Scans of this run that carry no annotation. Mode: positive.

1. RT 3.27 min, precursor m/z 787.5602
• 719.560;999
• 787.559;333
• 443.267;330
• 727.542;117
• 667.519;110
• 719.341;104
• 618.327;92
• 327.220;62
• 638.424;57
• 653.504;48
• 184.076;48
• 345.230;45
• 635.484;30
• 401.259;24
• 659.287;20
• 719.384;18
• 607.511;17
• 677.294;17
• 719.422;15
• 383.247;14
• 503.321;13
• 602.367;13

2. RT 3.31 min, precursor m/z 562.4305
• 341.233;999
• 327.254;322
• 527.394;198
• 531.276;148
• 562.427;144
• 548.467;58
• 531.439;43
• 279.233;32
• 545.287;29
• 544.424;25
• 485.349;22
• 369.262;21
• 502.374;19
• 119.086;19
• 127.113;18
• 397.205;16
• 141.092;15
• 548.323;14
• 340.148;14
• 548.353;13
• 548.419;11
• 495.433;10

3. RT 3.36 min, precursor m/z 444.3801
• 367.280;999
• 444.382;936
• 149.023;756
• 59.063;754
• 436.344;673
• 391.281;642
• 327.289;355
• 436.363;265
• 431.382;175
• 279.153;141
• 167.033;117
• 431.397;117
• 349.206;105
• 431.176;78
• 427.307;77
• 211.166;27
• 88.114;18

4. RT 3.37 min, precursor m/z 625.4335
• 625.433;999
• 544.423;515
• 516.388;425
• 355.247;357
• 557.430;209
• 544.129;179
• 557.406;143
• 327.259;130
• 544.330;126
• 544.389;86
• 544.342;43
• 557.456;29
• 341.231;28
• 516.350;28
• 471.265;27
• 327.243;17
• 521.206;14
• 184.074;8

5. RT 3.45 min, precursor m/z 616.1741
• 578.419;999
• 616.177;889
• 557.162;150
• 184.073;99
• 560.410;70
• 614.501;16
• 533.279;16
• 498.154;14
• 501.339;13
• 578.337;12
• 557.200;11
• 598.503;11

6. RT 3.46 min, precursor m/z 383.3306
• 383.328;999
• 279.095;410
• 219.057;218
• 149.023;143
• 195.017;142
• 195.054;79
• 177.046;50
• 237.071;48
• 81.073;39
• 366.224;24
• 173.052;16
• 135.116;15
• 341.240;12
• 130.935;7

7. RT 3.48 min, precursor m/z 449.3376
• 425.323;999
• 413.265;361
• 59.062;245
• 449.334;109
• 413.300;21
• 391.289;18
• 342.231;13

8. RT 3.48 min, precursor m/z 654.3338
• 637.312;999
• 593.402;248
• 654.332;231
• 581.242;43
• 581.277;34
• 353.187;28
• 525.182;24
• 393.088;13
• 421.255;13

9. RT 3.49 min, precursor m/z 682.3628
• 637.309;999
• 682.364;547
• 659.298;532
• 654.337;158
• 581.243;59
• 593.394;55
• 581.282;46
• 677.304;38
• 677.282;31
• 657.224;31
• 593.414;28
• 665.344;28
• 353.185;28
• 525.220;25
• 119.085;16
• 659.453;14
• 393.084;13
• 59.063;11
• 525.175;10

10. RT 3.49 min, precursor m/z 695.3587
• 695.363;999
• 637.313;946
• 682.364;882
• 659.294;420
• 59.062;164
• 581.289;110
• 654.338;73
• 593.404;67
• 581.240;42
• 580.534;32
• 525.193;29
• 665.363;28
• 353.185;27
• 531.264;23
• 307.117;15
• 353.213;12
• 682.473;11
• 297.129;11
• 654.368;11

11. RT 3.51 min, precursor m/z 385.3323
• 363.250;999
• 363.146;273
• 385.334;273
• 251.130;66
• 367.318;64
• 341.089;62
• 59.064;53
• 368.362;48
• 363.171;48
• 267.268;41
• 363.291;32
• 234.998;26
• 59.072;19
• 109.103;17
• 279.010;14
• 88.114;13

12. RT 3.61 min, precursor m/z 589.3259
• 589.326;999
• 355.247;940
• 531.274;886
• 327.252;321
• 576.333;307
• 59.063;256
• 541.412;190
• 537.372;178
• 548.466;124
• 397.205;109
• 531.440;58
• 576.415;54
• 307.118;54
• 279.232;53
• 576.503;50
• 263.127;46
• 411.172;45
• 576.444;44
• 531.314;40
• 383.329;31
• 119.085;30
• 243.103;28

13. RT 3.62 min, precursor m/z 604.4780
• 355.247;999
• 589.327;545
• 327.253;294
• 531.276;236
• 184.071;236
• 604.482;193
• 576.327;139
• 586.467;115
• 586.419;80
• 541.418;71
• 383.321;43
• 589.437;42
• 589.375;38
• 576.427;30
• 399.337;29
• 397.213;29
• 104.107;28
• 383.277;24
• 589.773;24
• 576.394;24
• 547.301;23
• 537.349;23

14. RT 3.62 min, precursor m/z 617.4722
• 604.435;999
• 617.475;545
• 355.246;330
• 327.252;132
• 558.163;120
• 184.072;108
• 59.062;105
• 589.325;76
• 541.404;65
• 586.422;61
• 604.389;46
• 586.469;45
• 586.406;40
• 531.275;37
• 541.418;32
• 59.072;24
• 604.365;24
• 589.349;24
• 381.323;19
• 335.217;18
• 511.880;18
• 604.502;15

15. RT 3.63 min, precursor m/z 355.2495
• 355.246;999
• 109.102;183
• 310.315;113
• 67.057;105
• 57.078;58
• 310.195;45
• 166.082;33
• 127.114;29
• 327.227;23

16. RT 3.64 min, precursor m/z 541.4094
• 355.251;999
• 327.251;221
• 355.362;181
• 355.189;66
• 390.276;52
• 355.108;49
• 355.219;49
• 541.411;41
• 133.064;40
• 155.106;36
• 127.114;36
• 371.287;34
• 57.072;33
• 354.131;33
• 134.069;30
• 59.061;20
• 327.215;16
• 173.111;11

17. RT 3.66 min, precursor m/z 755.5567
• 702.514;999
• 480.277;528
• 498.290;335
• 755.559;255
• 177.091;170
• 738.536;165
• 462.266;149
• 337.252;63
• 365.136;61
• 415.298;45
• 355.264;38
• 503.291;33
• 126.023;33
• 464.287;27
• 397.295;24
• 413.262;24
• 556.420;19
• 700.240;19
• 173.040;11
• 720.505;11
• 711.322;11
• 702.403;11

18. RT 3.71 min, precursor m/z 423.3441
• 423.343;999
• 383.331;317
• 365.327;18
• 388.217;10
• 251.011;8
• 383.256;6
• 149.022;6

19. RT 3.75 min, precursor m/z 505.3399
• 298.311;999
• 505.341;611
• 59.062;168
• 343.168;89
• 338.223;60
• 385.254;58
• 423.317;53
• 133.065;43
• 343.368;40
• 343.325;34
• 449.134;31
• 320.289;27
• 134.069;26
• 250.997;23
• 343.199;21
• 460.960;16
• 343.272;14
• 57.071;11

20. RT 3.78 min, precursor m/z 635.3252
• 635.327;999
• 413.265;444
• 536.409;436
• 579.263;232
• 523.195;206
• 536.366;153
• 467.138;84
• 219.173;65
• 163.110;61
• 301.140;38
• 392.248;35
• 361.100;31
• 241.196;31
• 467.165;28
• 279.120;26
• 271.203;26
• 396.385;20
• 618.189;20
• 271.226;19
• 381.299;18
• 297.123;17
• 243.180;15

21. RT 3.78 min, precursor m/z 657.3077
• 657.307;999
• 635.325;425
• 579.258;140
• 523.193;110
• 536.406;96
• 616.172;73
• 467.133;50
• 413.266;42
• 635.173;40
• 219.173;34
• 575.367;29
• 361.101;21
• 279.113;20
• 597.424;19
• 163.112;19
• 536.379;16
• 559.168;13
• 353.195;13
• 184.078;12
• 635.434;11
• 635.279;11
• 640.421;10

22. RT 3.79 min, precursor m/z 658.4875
• 658.486;999
• 177.091;417
• 635.329;78
• 459.260;57
• 616.179;44
• 133.063;33
• 598.420;29
• 597.415;28
• 635.300;16
• 467.134;16
• 579.267;12
• 523.196;11
• 640.305;11
• 413.272;10
• 133.086;10
• 617.172;10
• 641.415;7
• 635.391;7
• 536.421;7
• 490.933;6

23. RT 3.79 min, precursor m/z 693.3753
• 658.489;999
• 693.379;466
• 658.307;333
• 177.091;270
• 657.305;228
• 59.062;60
• 617.174;46
• 658.344;45
• 635.328;43
• 633.303;42
• 658.271;40
• 459.250;36
• 658.433;35
• 459.268;27
• 658.332;21
• 133.064;20
• 221.119;17
• 651.289;13
• 633.175;13
• 597.426;12
• 536.369;12

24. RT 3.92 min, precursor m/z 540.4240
• 517.348;999
• 540.426;873
• 512.401;108
• 327.203;105
• 512.418;87
• 379.352;77
• 495.361;50
• 322.330;48
• 477.348;41
• 449.358;40
• 517.406;34
• 512.342;34
• 454.264;32
• 184.075;26
• 479.301;25
• 449.375;24
• 421.370;23
• 105.116;23
• 133.086;17
• 523.418;17
• 521.437;17
• 230.251;17

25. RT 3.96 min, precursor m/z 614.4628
• 614.462;999
• 177.091;490
• 564.439;360
• 133.065;55
• 415.233;55
• 579.424;26
• 363.176;15
• 184.071;14
• 119.083;13
• 564.349;12
• 133.087;12
• 564.484;11
• 413.264;7
• 564.319;6
• 555.176;6
• 555.343;6
• 546.432;6
• 87.049;6
• 415.256;5
• 383.282;5

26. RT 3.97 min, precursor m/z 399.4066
• 59.061;999
• 341.351;932
• 88.115;694
• 59.074;465
• 149.019;375
• 299.163;303
• 57.075;215
• 227.143;198
• 399.403;131
• 381.311;128
• 130.161;96
• 338.963;81
• 149.039;54

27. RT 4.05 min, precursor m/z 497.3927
• 312.326;999
• 497.393;440
• 59.062;153
• 184.072;40
• 415.270;37
• 453.259;19
• 479.324;17
• 480.282;16
• 185.075;13
• 480.359;11
• 311.353;11

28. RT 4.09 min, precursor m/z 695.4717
• 549.375;999
• 219.174;213
• 695.476;162
• 383.279;67
• 678.446;65
• 355.251;59
• 355.284;56
• 580.537;52
• 507.268;51
• 489.256;46
• 544.426;36
• 544.404;29
• 377.233;25
• 405.267;25
• 383.307;19
• 544.347;18
• 622.383;18
• 242.113;17
• 241.000;13
• 549.314;13
• 377.265;13
• 353.122;12

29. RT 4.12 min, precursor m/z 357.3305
• 357.329;999
• 130.158;576
• 326.341;360
• 325.308;172
• 172.114;134
• 312.326;131
• 307.299;92
• 342.334;83
• 255.228;58
• 256.260;52
• 57.072;51
• 241.216;30
• 213.200;25
• 309.221;24
• 248.059;21
• 233.227;21
• 209.188;19
• 199.174;19
• 340.312;19
• 181.151;18
• 277.012;17
• 149.098;16

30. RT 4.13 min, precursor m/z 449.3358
• 59.062;999
• 391.282;699
• 436.342;690
• 449.336;424
• 149.023;330
• 279.157;92
• 167.033;67
• 357.331;21
• 383.324;21
• 391.323;16
• 365.331;15

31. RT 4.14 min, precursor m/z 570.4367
• 177.090;999
• 570.436;888
• 449.333;300
• 371.207;159
• 391.283;145
• 436.340;134
• 133.064;95
• 413.270;23
• 553.407;23
• 180.065;17
• 414.275;17
• 133.081;15
• 384.281;13
• 552.339;11
• 525.345;11

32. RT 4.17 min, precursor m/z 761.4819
• 219.174;999
• 761.486;984
• 585.449;120
• 744.454;89
• 184.074;48
• 701.408;48
• 179.105;46
• 688.395;30
• 203.142;21
• 585.406;15
• 163.111;12
• 520.198;11
• 572.452;10

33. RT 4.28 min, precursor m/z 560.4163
• 560.416;999
• 355.284;629
• 371.243;412
• 399.271;391
• 383.314;313
• 371.278;276
• 416.370;201
• 229.178;194
• 416.285;120
• 381.303;117
• 525.410;115
• 353.272;111
• 155.144;96
• 543.423;80
• 399.326;67
• 125.098;51
• 427.309;47
• 399.335;46
• 441.310;40
• 501.328;39
• 441.329;38
• 164.009;36

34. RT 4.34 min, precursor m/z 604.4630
• 383.278;999
• 355.248;953
• 602.417;725
• 580.434;649
• 355.285;600
• 604.455;409
• 569.444;353
• 543.343;271
• 562.430;95
• 586.444;92
• 527.389;45
• 586.467;43
• 544.428;38
• 155.141;36
• 155.107;35
• 397.371;23
• 173.117;22
• 602.492;20
• 439.372;20
• 334.241;20
• 587.323;20
• 545.341;19

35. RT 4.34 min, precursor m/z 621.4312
• 621.433;999
• 604.460;280
• 383.279;272
• 355.248;219
• 355.285;112
• 586.453;92
• 569.445;74
• 580.442;59
• 602.419;47
• 334.238;39
• 211.093;32
• 477.319;22
• 543.341;21
• 604.523;21
• 393.222;20
• 230.245;15
• 352.250;14
• 544.336;13
• 253.216;11
• 433.331;11
• 587.342;10
• 413.272;10

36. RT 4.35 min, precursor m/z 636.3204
• 619.294;999
• 621.432;420
• 589.284;110
• 636.319;87
• 604.461;63
• 563.234;37
• 586.447;35
• 355.246;20
• 383.277;18
• 477.324;17
• 621.314;16
• 355.284;14
• 533.218;13
• 334.240;12
• 117.010;11
• 580.439;10

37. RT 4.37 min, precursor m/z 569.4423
• 326.342;999
• 355.249;161
• 383.277;146
• 284.295;125
• 355.282;114
• 520.140;61
• 309.228;43
• 372.104;42
• 569.444;40
• 356.077;38
• 371.100;29
• 300.063;26
• 238.081;26
• 237.076;22
• 355.067;15
• 299.059;14
• 155.141;13
• 155.105;13
• 552.394;11
• 127.114;11
• 285.012;11

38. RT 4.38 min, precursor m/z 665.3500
• 616.173;999
• 616.475;248
• 557.163;217
• 665.348;214
• 581.439;191
• 455.337;178
• 411.348;98
• 237.164;72
• 617.175;59
• 483.369;50
• 227.126;49
• 133.064;47
• 119.085;44
• 371.245;41
• 498.155;34
• 599.455;31
• 279.125;29
• 411.182;26
• 558.163;26
• 663.365;24
• 441.189;24
• 343.212;23

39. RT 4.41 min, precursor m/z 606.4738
• 565.407;999
• 588.457;844
• 184.073;737
• 352.252;414
• 334.242;397
• 570.449;148
• 324.326;113
• 104.108;99
• 565.488;97
• 357.254;83
• 571.440;76
• 565.353;68
• 385.282;58
• 384.282;48
• 125.001;47
• 124.005;39
• 604.514;38
• 356.289;36

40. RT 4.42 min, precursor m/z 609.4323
• 606.453;999
• 609.435;991
• 549.376;353
• 588.451;149
• 184.073;81
• 334.236;72
• 352.251;70
• 565.404;43
• 377.228;38
• 592.458;33
• 570.453;25
• 571.446;25
• 606.391;23
• 355.284;23
• 589.469;23
• 405.264;18
• 324.324;18
• 338.234;14
• 574.443;12
• 565.430;11
• 252.273;11
• 383.269;10

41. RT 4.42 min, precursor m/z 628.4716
• 609.433;999
• 549.374;455
• 606.451;285
• 611.426;129
• 177.090;106
• 569.364;89
• 588.463;40
• 377.267;40
• 610.441;35
• 569.342;32
• 574.456;31
• 611.482;31
• 609.353;29
• 355.281;27
• 588.437;24
• 415.241;23
• 592.460;22
• 485.350;22
• 570.463;19
• 355.067;19
• 88.112;19
• 609.504;19

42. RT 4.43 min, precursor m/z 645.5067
• 628.452;999
• 645.505;705
• 609.434;549
• 549.374;271
• 628.499;185
• 59.063;119
• 569.357;114
• 611.440;91
• 606.473;76
• 606.455;73
• 610.450;54
• 177.091;36
• 630.823;25
• 374.243;24
• 371.099;24
• 546.344;23
• 484.342;22
• 450.226;21
• 413.259;20
• 611.489;19
• 460.298;18
• 307.253;18

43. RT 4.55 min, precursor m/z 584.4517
• 559.471;999
• 576.464;978
• 352.248;676
• 177.090;615
• 584.456;606
• 334.239;572
• 360.326;518
• 338.342;428
• 558.453;418
• 396.392;320
• 279.226;239
• 383.335;193
• 523.448;163
• 541.457;152
• 429.371;148
• 383.401;116
• 559.355;113
• 177.108;95
• 133.066;94
• 371.205;92
• 360.351;90
• 239.140;74

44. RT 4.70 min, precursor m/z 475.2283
• 418.162;999
• 419.165;345
• 475.227;260
• 362.103;117
• 336.176;72
• 335.180;64
• 280.118;60
• 147.118;57
• 148.119;57
• 229.002;42
• 165.030;42
• 363.100;36
• 361.101;33
• 147.020;29
• 306.043;26
• 223.050;26
• 148.025;26
• 230.012;25
• 272.208;24
• 305.032;22
• 417.156;21
• 166.033;19

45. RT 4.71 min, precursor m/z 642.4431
• 509.186;999
• 621.310;523
• 453.123;513
• 625.323;402
• 223.052;243
• 565.247;238
• 279.115;219
• 397.060;133
• 271.206;115
• 335.178;115
• 433.153;93
• 569.252;71
• 513.195;59
• 297.126;56
• 215.142;50
• 241.063;47
• 512.194;41
• 625.411;33
• 377.092;32
• 321.031;29
• 213.164;23
• 159.080;21

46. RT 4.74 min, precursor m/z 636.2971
• 621.310;999
• 509.179;219
• 219.173;216
• 621.336;182
• 163.121;140
• 601.472;89
• 184.077;66
• 223.055;36
• 335.179;22
• 331.317;22

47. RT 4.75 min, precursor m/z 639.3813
• 622.313;999
• 566.251;505
• 510.189;424
• 509.186;240
• 454.128;141
• 336.182;120
• 565.249;120
• 453.124;104
• 335.179;97
• 621.312;93
• 623.366;90
• 623.941;87
• 279.116;87
• 280.119;74
• 223.052;74
• 624.136;73
• 272.210;72
• 271.206;57
• 624.325;55
• 224.056;44
• 623.775;39
• 620.325;37

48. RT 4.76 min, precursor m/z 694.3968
• 621.312;999
• 659.268;237
• 694.394;204
• 509.187;119
• 565.248;82
• 579.536;40
• 453.125;32
• 335.179;25
• 622.314;24
• 510.189;23
• 74.098;19
• 223.052;17
• 433.154;16
• 279.115;14
• 271.207;14

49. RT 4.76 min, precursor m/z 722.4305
• 722.431;999
• 621.313;896
• 102.129;232
• 509.187;66
• 565.248;48
• 694.394;38
• 453.123;18
• 433.153;16
• 335.178;14
• 279.116;10

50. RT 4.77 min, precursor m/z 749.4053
• 621.310;999
• 722.428;985
• 129.102;176
• 749.407;113
• 509.183;101
• 565.245;55
• 433.153;32
• 643.292;25
• 87.056;24
• 453.124;20
• 335.180;15
• 223.052;13
• 279.116;12
• 397.059;10

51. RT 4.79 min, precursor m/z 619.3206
• 594.449;999
• 184.073;132
• 576.435;109
• 565.247;97
• 397.384;62
• 509.175;32
• 509.192;27
• 453.129;23
• 411.379;19
• 569.244;14

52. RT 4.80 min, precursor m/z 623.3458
• 511.192;999
• 567.255;776
• 510.189;524
• 455.129;242
• 454.125;209
• 566.251;185
• 223.052;153
• 224.055;120
• 280.119;112
• 336.180;111
• 279.114;95
• 337.184;95
• 272.209;90
• 281.121;71
• 509.186;67
• 335.177;65
• 271.205;60
• 273.212;58
• 435.160;52
• 225.057;52
• 453.124;50
• 434.157;49

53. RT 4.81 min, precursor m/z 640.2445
• 623.316;999
• 511.192;175
• 567.255;155
• 510.189;96
• 622.314;67
• 566.252;43
• 455.129;34
• 454.127;29
• 336.181;21
• 280.118;18
• 223.052;17
• 337.184;17
• 279.114;16
• 509.185;15
• 224.055;14
• 272.209;13
• 335.177;13
• 281.120;11

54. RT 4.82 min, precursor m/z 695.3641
• 623.319;999
• 622.314;639
• 511.191;538
• 510.189;351
• 567.255;253
• 455.130;180
• 454.126;141
• 566.254;120
• 621.314;93
• 223.052;83
• 509.186;76
• 580.540;64
• 280.118;61
• 224.056;60
• 279.115;59
• 336.181;55
• 453.121;52
• 272.211;43
• 281.123;41
• 335.177;38
• 337.184;33
• 640.346;30

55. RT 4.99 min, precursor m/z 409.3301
• 149.023;999
• 150.026;496
• 392.291;395
• 167.034;105
• 409.336;95
• 280.164;93
• 168.037;90
• 57.072;83
• 279.159;61
• 392.320;51
• 71.088;39
• 165.091;34
• 209.081;33
• 374.312;25
• 293.214;24
• 163.073;24
• 265.181;21
• 261.186;21
• 247.165;21
• 233.161;20
• 391.345;19
• 210.082;19

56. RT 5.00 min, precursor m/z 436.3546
• 149.023;999
• 391.285;704
• 167.034;185
• 279.158;119
• 392.288;84
• 419.312;83
• 150.026;53
• 71.087;41
• 113.133;30
• 57.073;24
• 409.350;23
• 409.329;22
• 275.164;21
• 209.083;16
• 121.030;13
• 280.162;13
• 261.149;12
• 57.082;12
• 177.089;11
• 147.109;10

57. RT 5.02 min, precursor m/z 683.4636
• 683.459;999
• 508.431;295
• 59.063;169
• 643.287;137
• 623.316;97
• 478.387;94
• 463.379;81
• 458.417;59
• 445.371;53
• 384.251;41
• 622.325;34
• 610.280;34
• 554.818;22
• 508.339;21
• 510.187;17
• 478.358;17
• 293.220;16
• 491.289;15
• 129.105;10
• 666.355;10
• 403.354;8
• 625.427;6

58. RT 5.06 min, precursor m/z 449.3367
• 413.267;999
• 59.062;380
• 449.338;291
• 301.143;44
• 431.401;21
• 426.380;15
• 431.279;12

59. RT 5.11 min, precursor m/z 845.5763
• 845.577;999
• 782.567;578
• 184.072;126
• 717.551;78
• 219.175;41
• 697.524;30
• 688.396;30
• 179.106;20
• 785.468;12
• 526.289;11
• 413.267;11
• 632.332;10
• 455.313;10
• 638.466;10
• 163.110;9
• 470.222;9
• 599.491;8
• 827.656;8
• 526.306;8
• 800.508;7
• 782.692;7
• 670.378;6

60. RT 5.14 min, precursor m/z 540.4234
• 485.359;999
• 512.408;345
• 540.424;282
• 428.384;194
• 495.379;189
• 407.362;164
• 435.349;160
• 446.411;112
• 512.343;112
• 375.322;103
• 425.341;87
• 417.337;87
• 389.336;70
• 389.352;63
• 327.197;49
• 391.358;42
• 315.306;38
• 333.313;32
• 177.092;28
• 379.339;28
• 379.361;28
• 327.207;26

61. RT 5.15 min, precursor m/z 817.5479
• 817.548;999
• 675.544;878
• 758.573;756
• 688.397;504
• 184.074;313
• 632.332;216
• 219.174;181
• 744.460;180
• 163.111;117
• 576.272;103
• 800.521;92
• 649.468;64
• 526.295;56
• 470.227;36
• 179.106;32
• 649.488;30
• 698.514;30
• 364.186;29
• 657.527;27
• 582.359;24
• 675.490;23
• 674.504;23

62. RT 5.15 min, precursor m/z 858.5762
• 822.505;999
• 858.575;526
• 817.555;237
• 822.560;219
• 688.394;207
• 675.544;104
• 758.564;87
• 576.280;74
• 59.062;57
• 632.335;50
• 386.169;46
• 744.459;42
• 604.328;39
• 184.074;30
• 673.523;30
• 757.567;23
• 470.227;23
• 744.486;20
• 219.174;18
• 800.521;16
• 526.306;14
• 817.446;13

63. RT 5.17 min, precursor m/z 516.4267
• 493.350;999
• 516.425;378
• 327.253;274
• 349.235;60
• 488.392;58

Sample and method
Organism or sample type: Mus musculus
Material: plasma
Treatment: maternal Western diet plus BPA
Time: 10 months
Data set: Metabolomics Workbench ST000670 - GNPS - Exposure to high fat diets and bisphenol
